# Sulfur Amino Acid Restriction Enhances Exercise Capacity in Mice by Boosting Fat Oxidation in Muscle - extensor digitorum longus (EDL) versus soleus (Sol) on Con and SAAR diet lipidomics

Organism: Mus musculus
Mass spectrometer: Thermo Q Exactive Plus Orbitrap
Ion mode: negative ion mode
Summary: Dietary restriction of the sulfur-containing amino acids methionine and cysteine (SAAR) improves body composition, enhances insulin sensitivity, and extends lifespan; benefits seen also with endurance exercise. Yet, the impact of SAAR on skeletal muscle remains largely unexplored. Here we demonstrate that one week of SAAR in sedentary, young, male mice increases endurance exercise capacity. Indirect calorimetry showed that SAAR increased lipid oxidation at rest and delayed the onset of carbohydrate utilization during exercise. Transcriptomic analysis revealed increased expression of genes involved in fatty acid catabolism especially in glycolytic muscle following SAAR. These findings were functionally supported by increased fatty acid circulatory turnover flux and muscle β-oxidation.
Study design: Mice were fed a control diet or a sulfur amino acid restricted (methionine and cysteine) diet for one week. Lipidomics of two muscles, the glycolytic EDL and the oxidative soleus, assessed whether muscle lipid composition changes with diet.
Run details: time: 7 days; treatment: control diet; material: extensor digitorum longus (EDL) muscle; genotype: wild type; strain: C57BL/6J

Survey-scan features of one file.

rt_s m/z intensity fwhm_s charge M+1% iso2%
413 223.170 1.5e5 13 - - -
413 541.243 1.4e5 10 - - -
413 341.140 1.3e5 6 - - -
414 221.119 6.3e5 10 - - -
414 231.176 3.1e5 18 - - -
414 471.297 2.9e5 46 - - -
414 443.302 2.3e5 59 - - -
414 459.297 1.7e5 28 - - -
414 884.458 1.5e5 10 - - -
415 353.234 8.3e5 22 1 25 -
415 383.244 5.4e5 63 1 23 -
415 247.171 4.4e5 27 - - -
415 361.166 3.9e5 14 - - -
415 809.418 2.9e5 49 - - -
415 261.150 2.3e5 34 - - -
415 513.307 2.3e5 56 - - -
415 337.166 2.0e5 47 - - -
415 279.124 2.0e5 14 - - -
415 845.394 1.8e5 32 - - -
415 377.125 1.8e5 6 - - -
415 326.206 1.6e5 28 - - -
415 355.192 1.5e5 7 - - -
415 495.297 1.5e5 42 - - -
415 585.249 1.3e5 7 - - -
417 251.129 6.8e5 15 - - -
417 335.187 6.4e5 29 - - -
417 239.165 5.3e5 32 - - -
417 247.134 3.7e5 10 - - -
417 321.171 3.4e5 52 - - -
417 363.146 3.1e5 8 - - -
417 417.026 2.3e5 21 - - -
417 529.339 1.4e5 52 - - -
417 525.306 1.2e5 7 - - -
418 367.249 6.0e5 27 - - -
418 315.161 4.3e5 17 - - -
418 485.313 2.7e5 52 - - -
418 497.313 2.5e5 53 - - -
420 501.308 2.6e5 53 - - -
421 347.187 8.2e5 52 1 19 -
421 321.132 6.2e5 8 - - -
421 399.275 5.5e5 42 - - -
421 308.159 1.9e5 15 - - -
421 555.354 1.7e5 46 - - -
421 454.018 1.3e5 10 - - -
421 473.313 1.3e5 39 - - -
421 278.184 1.3e5 8 - - -
421 523.327 1.2e5 39 - - -
421 629.354 1.2e5 13 - - -
421 569.333 1.1e5 7 - - -
421 501.206 1.1e5 6 - - -
422 441.286 6.7e5 21 1 23 -
422 365.234 2.8e5 61 - - -
422 467.265 1.8e5 34 - - -
422 533.314 1.7e5 6 - - -
422 361.179 1.5e5 8 - - -
422 515.359 1.1e5 46 - - -
424 425.291 4.1e5 63 1 28 -
424 395.208 3.2e5 11 - - -
424 495.260 2.1e5 13 - - -
424 339.145 1.7e5 28 - - -
424 631.369 1.4e5 28 - - -
424 543.354 1.3e5 45 - - -
425 397.260 4.7e5 49 1 29 -
425 381.265 3.2e5 101 - - -
425 387.276 1.8e5 45 - - -
425 515.323 1.6e5 47 - - -
425 736.383 1.0e5 11 - - -
427 243.197 8.5e5 20 - - -
427 261.113 2.9e5 13 - - -
427 331.249 2.4e5 20 - - -
427 287.129 2.2e5 8 - - -
427 423.276 2.1e5 39 - - -
427 567.355 1.1e5 11 - - -
428 500.058 4.9e5 10 - - -
428 389.161 3.5e5 10 - - -
428 411.276 3.5e5 46 - - -
428 329.153 2.8e5 17 - - -
428 283.138 2.6e5 20 - - -
428 317.176 2.6e5 77 - - -
428 207.175 2.0e5 8 - - -
428 629.409 1.8e5 6 - - -
428 835.432 1.6e5 17 - - -
428 343.260 1.6e5 13 - - -
428 400.279 1.5e5 31 - - -
428 305.140 1.5e5 29 - - -
429 417.226 7.1e5 11 1 27 -
429 235.171 5.8e5 14 - - -
429 431.221 5.3e5 7 - - -
429 225.186 4.6e5 11 - - -
429 347.151 4.5e5 13 - - -
429 309.154 4.2e5 11 - - -
429 671.453 2.7e5 7 - - -
429 559.331 2.1e5 6 - - -
429 467.302 2.0e5 53 - - -
429 436.206 1.8e5 167 - - -
429 350.126 1.7e5 14 - - -
429 211.053 1.7e5 7 - - -
429 585.287 1.3e5 10 - - -
429 594.277 1.3e5 7 - - -
429 404.150 1.1e5 13 - - -
